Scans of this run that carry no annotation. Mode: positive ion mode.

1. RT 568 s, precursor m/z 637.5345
BIG PEAKS [> 33 %]: 637.532
SMALL PEAKS [≤ 8 %]: 101.047, 117.085, 204.046, 220.211, 224.197, 229.147, 229.186, 241.108, 277.185, 282.279, 283.259, 284.231, 307.238, 309.258, 320.231, 325.091, 325.207, 327.045, 347.231, 348.944, 381.352, 401.705, 453.267, 531.735, 532.110, 597.987, 617.468, 634.145, 634.538, 635.443, 635.515, 635.553

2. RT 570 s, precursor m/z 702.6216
BIG PEAKS [> 33 %]: 309.275, 702.622
MID-SIZE PEAKS [8–33 %]: 283.255, 310.234, 310.278, 311.283, 365.135
SMALL PEAKS [≤ 8 %]: 83.091, 95.084, 112.119, 113.134, 117.091, 125.924, 177.105, 189.166, 213.124, 225.151, 233.174, 234.172, 273.165, 275.294, 309.225, 311.255, 312.292, 353.306, 365.019, 365.098, 370.861, 389.253, 401.371, 405.288, 411.299, 628.445, 685.609, 699.542, 700.523

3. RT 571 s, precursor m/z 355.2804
BIG PEAKS [> 33 %]: 355.285
MID-SIZE PEAKS [8–33 %]: 177.090, 201.164
SMALL PEAKS [≤ 8 %]: 222.063, 315.201, 336.305, 353.202

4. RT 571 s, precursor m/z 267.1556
BIG PEAKS [> 33 %]: 267.152
MID-SIZE PEAKS [8–33 %]: 232.053
SMALL PEAKS [≤ 8 %]: 244.730

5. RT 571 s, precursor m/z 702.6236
BIG PEAKS [> 33 %]: 309.277
MID-SIZE PEAKS [8–33 %]: 117.091, 283.267, 310.278, 365.138, 702.631
SMALL PEAKS [≤ 8 %]: 83.088, 175.130, 197.182, 233.168, 239.146, 253.225, 262.839, 273.255, 310.211, 311.286, 312.301, 335.216, 335.285, 337.116, 349.252, 355.292, 359.204, 365.035, 367.267, 397.373, 414.031, 426.392, 427.306, 429.284, 441.355, 443.295, 483.343, 673.077, 685.599, 699.587

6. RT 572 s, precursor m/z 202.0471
BIG PEAKS [> 33 %]: 202.045
MID-SIZE PEAKS [8–33 %]: 161.080, 161.968, 178.962, 182.045

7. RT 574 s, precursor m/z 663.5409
BIG PEAKS [> 33 %]: 663.545
SMALL PEAKS [≤ 8 %]: 111.117, 199.086, 217.183, 223.141, 225.216, 251.132, 279.214, 283.262, 284.262, 298.267, 311.279, 325.179, 337.107, 351.116, 351.177, 365.088, 365.125, 369.260, 392.319, 392.992, 398.354, 423.357, 495.290, 587.522, 605.330, 628.676, 647.611, 660.557, 660.599, 660.649, 660.800, 661.305, 661.358, 661.506, 661.627

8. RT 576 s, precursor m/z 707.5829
BIG PEAKS [> 33 %]: 365.133, 707.576
MID-SIZE PEAKS [8–33 %]: 366.139
SMALL PEAKS [≤ 8 %]: 117.081, 133.061, 223.111, 233.182, 275.204, 283.237, 293.209, 309.291, 311.183, 311.265, 337.103, 338.103, 339.218, 365.015, 366.019, 366.087, 367.143, 396.034, 397.338, 408.284, 425.328, 447.283, 448.321, 466.351, 487.248, 563.299, 622.301, 629.382, 704.490, 704.588, 704.623, 705.419, 705.561

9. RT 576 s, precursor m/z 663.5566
BIG PEAKS [> 33 %]: 663.550
SMALL PEAKS [≤ 8 %]: 93.075, 121.102, 285.269, 310.270, 311.303, 319.144, 323.081, 325.202, 348.161, 351.085, 351.113, 365.111, 365.147, 365.844, 381.276, 383.109, 430.225, 439.206, 440.199, 453.313, 477.375, 493.333, 594.834, 601.482, 602.037, 605.398, 606.996, 621.397, 632.808, 660.589, 660.612, 661.021, 661.305, 661.526, 661.591

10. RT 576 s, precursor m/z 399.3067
BIG PEAKS [> 33 %]: 337.098, 397.363, 399.308
MID-SIZE PEAKS [8–33 %]: 199.070, 233.068, 236.890, 249.256, 279.050, 283.218, 340.183, 397.026, 397.199
SMALL PEAKS [≤ 8 %]: 279.071

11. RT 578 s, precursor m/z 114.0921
BIG PEAKS [> 33 %]: 114.091
MID-SIZE PEAKS [8–33 %]: 77.944

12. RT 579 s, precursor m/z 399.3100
BIG PEAKS [> 33 %]: 191.907, 192.124, 199.073, 232.081, 233.067, 241.108, 261.008, 336.188, 337.015, 337.110, 338.122, 363.264
MID-SIZE PEAKS [8–33 %]: 350.939

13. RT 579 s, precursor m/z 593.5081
BIG PEAKS [> 33 %]: 283.122, 337.100, 429.207, 591.504
MID-SIZE PEAKS [8–33 %]: 127.114, 225.974, 244.103, 249.987, 266.288, 310.286, 317.115, 352.316, 379.130, 423.093, 589.331, 591.368, 591.441

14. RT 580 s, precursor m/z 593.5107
BIG PEAKS [> 33 %]: 593.511
SMALL PEAKS [≤ 8 %]: 231.103, 251.121, 281.115, 284.241, 309.162, 337.097, 339.334, 365.120, 366.135, 429.051, 435.317, 440.970, 550.849, 556.231, 561.357, 590.496, 590.872, 591.477

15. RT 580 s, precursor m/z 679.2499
BIG PEAKS [> 33 %]: 337.105, 365.137
MID-SIZE PEAKS [8–33 %]: 283.264, 366.139
SMALL PEAKS [≤ 8 %]: 91.058, 145.055, 175.139, 233.159, 284.260, 285.260, 285.281, 308.267, 337.008, 338.109, 339.132, 365.061, 367.109, 367.145, 368.760, 395.057, 399.359, 421.352, 443.341, 510.997, 676.614, 676.641, 677.564, 677.597

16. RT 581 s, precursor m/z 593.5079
BIG PEAKS [> 33 %]: 593.507
SMALL PEAKS [≤ 8 %]: 173.029, 233.062, 251.022, 279.168, 281.169, 283.262, 296.112, 299.052, 311.329, 337.043, 337.084, 337.108, 338.099, 366.108, 366.369, 366.865, 422.363, 536.268, 591.427, 591.477

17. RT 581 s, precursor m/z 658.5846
BIG PEAKS [> 33 %]: 309.275, 310.279
MID-SIZE PEAKS [8–33 %]: 311.280, 311.292
SMALL PEAKS [≤ 8 %]: 163.116, 177.116, 195.098, 203.051, 209.120, 247.245, 271.262, 275.150, 283.274, 284.266, 306.924, 307.979, 308.073, 310.202, 319.250, 325.186, 337.106, 341.171, 347.222, 383.307, 403.087, 441.336, 511.125, 572.361, 575.098, 593.632, 641.577, 656.439

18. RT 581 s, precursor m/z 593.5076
BIG PEAKS [> 33 %]: 593.510
SMALL PEAKS [≤ 8 %]: 251.753, 337.040, 337.121, 394.326, 413.360, 493.021, 495.457, 518.312, 523.969, 525.568, 534.452, 572.526, 591.482, 591.629

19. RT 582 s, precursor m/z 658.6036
BIG PEAKS [> 33 %]: 309.278
MID-SIZE PEAKS [8–33 %]: 310.278, 311.291
SMALL PEAKS [≤ 8 %]: 111.093, 133.089, 189.165, 195.122, 235.281, 251.173, 283.257, 310.027, 311.255, 314.928, 318.230, 344.191, 345.160, 345.183, 365.130, 371.190, 377.327, 408.295, 409.040, 413.350, 414.986, 421.397, 441.297, 441.349, 443.145, 445.240, 463.963, 615.367, 637.488, 641.524, 641.586, 642.564

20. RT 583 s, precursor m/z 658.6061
BIG PEAKS [> 33 %]: 309.282
MID-SIZE PEAKS [8–33 %]: 310.235, 310.285, 641.576
SMALL PEAKS [≤ 8 %]: 265.214, 272.273, 283.268, 303.884, 309.820, 310.077, 311.264, 337.096, 353.251, 365.147, 366.144, 389.216, 410.375, 414.368, 418.331, 459.372, 551.347, 577.510, 610.161, 641.525, 642.600, 643.547, 646.231

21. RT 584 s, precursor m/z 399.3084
BIG PEAKS [> 33 %]: 399.309
MID-SIZE PEAKS [8–33 %]: 233.221, 337.093, 338.182, 376.216, 379.316
SMALL PEAKS [≤ 8 %]: 255.089, 394.945, 396.950

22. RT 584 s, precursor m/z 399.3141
BIG PEAKS [> 33 %]: 399.312
MID-SIZE PEAKS [8–33 %]: 161.130, 337.099, 339.107, 358.954, 397.311
SMALL PEAKS [≤ 8 %]: 397.239

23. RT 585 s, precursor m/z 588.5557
BIG PEAKS [> 33 %]: 283.258
MID-SIZE PEAKS [8–33 %]: 125.139, 190.058, 249.258, 284.267, 337.085, 571.540, 572.551
SMALL PEAKS [≤ 8 %]: 97.096, 149.135, 189.112, 207.126, 231.212, 233.217, 235.238, 253.052, 261.036, 269.247, 282.829, 283.344, 283.777, 283.883, 284.752, 337.110, 363.975, 413.219, 429.377, 445.279, 572.466, 573.478, 573.549, 585.143, 585.445

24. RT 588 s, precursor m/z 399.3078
BIG PEAKS [> 33 %]: 399.307
MID-SIZE PEAKS [8–33 %]: 231.052, 337.082, 397.291, 397.391
SMALL PEAKS [≤ 8 %]: 167.041, 343.214, 396.972

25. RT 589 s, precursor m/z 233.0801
BIG PEAKS [> 33 %]: 233.078
MID-SIZE PEAKS [8–33 %]: 164.965, 190.959
SMALL PEAKS [≤ 8 %]: 149.084

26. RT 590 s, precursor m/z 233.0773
BIG PEAKS [> 33 %]: 175.033, 190.884, 193.115, 207.146, 217.113

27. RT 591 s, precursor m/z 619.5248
BIG PEAKS [> 33 %]: 619.525
SMALL PEAKS [≤ 8 %]: 203.127, 204.982, 209.118, 230.992, 231.093, 246.915, 250.917, 275.092, 303.157, 307.162, 309.283, 310.246, 337.056, 337.106, 338.686, 365.148, 366.145, 393.954, 395.651, 413.974, 423.410, 444.299, 445.307, 475.985, 488.341, 492.974, 518.077, 558.044, 577.431, 583.426, 600.572, 617.128, 617.428, 617.510

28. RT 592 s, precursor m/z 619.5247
BIG PEAKS [> 33 %]: 619.526
SMALL PEAKS [≤ 8 %]: 209.110, 253.161, 261.062, 267.185, 280.223, 306.152, 306.815, 307.874, 310.283, 312.276, 332.931, 337.099, 338.107, 349.959, 351.233, 365.145, 366.143, 367.218, 380.200, 389.009, 415.917, 415.949, 449.157, 452.860, 455.162, 467.236, 471.322, 505.328, 505.832, 539.994, 615.610, 616.578, 617.327, 617.501, 617.539

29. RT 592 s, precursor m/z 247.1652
BIG PEAKS [> 33 %]: 124.086, 247.162
MID-SIZE PEAKS [8–33 %]: 155.070, 165.103, 189.107

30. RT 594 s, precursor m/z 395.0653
BIG PEAKS [> 33 %]: 189.170, 217.197, 232.192, 337.098, 393.283
MID-SIZE PEAKS [8–33 %]: 90.978, 161.144, 184.889, 200.202, 228.998, 281.112, 331.192, 337.041, 338.089, 338.113
SMALL PEAKS [≤ 8 %]: 393.202

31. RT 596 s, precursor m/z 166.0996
BIG PEAKS [> 33 %]: 124.084, 125.074, 142.962, 148.087

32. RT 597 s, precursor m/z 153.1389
BIG PEAKS [> 33 %]: 153.137
MID-SIZE PEAKS [8–33 %]: 113.965, 114.965, 119.954, 130.938, 131.967
SMALL PEAKS [≤ 8 %]: 84.956, 102.974, 108.956, 111.985, 130.026, 130.964, 133.969, 141.951, 149.964

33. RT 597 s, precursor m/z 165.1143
BIG PEAKS [> 33 %]: 84.962, 102.971, 117.992, 124.088, 125.986, 142.950, 143.996, 162.011
MID-SIZE PEAKS [8–33 %]: 84.947, 109.068, 138.990, 142.967, 145.953

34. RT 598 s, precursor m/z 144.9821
BIG PEAKS [> 33 %]: 121.967, 144.979
MID-SIZE PEAKS [8–33 %]: 84.958, 121.947, 122.002, 123.968, 132.970
SMALL PEAKS [≤ 8 %]: 85.038, 92.923, 103.957, 111.947, 114.952, 115.959, 116.974, 117.965, 118.973, 118.997, 122.969, 126.931, 131.968, 133.978, 135.988

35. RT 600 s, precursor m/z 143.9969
BIG PEAKS [> 33 %]: 121.969, 131.961, 143.998
MID-SIZE PEAKS [8–33 %]: 84.937, 84.956, 97.963, 99.973, 102.969, 103.948, 104.012, 105.036, 114.954, 115.933, 116.981, 117.977, 122.012, 123.956, 123.964, 124.075, 124.958, 126.929, 132.967
SMALL PEAKS [≤ 8 %]: 113.956, 117.955

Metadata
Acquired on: maXis
This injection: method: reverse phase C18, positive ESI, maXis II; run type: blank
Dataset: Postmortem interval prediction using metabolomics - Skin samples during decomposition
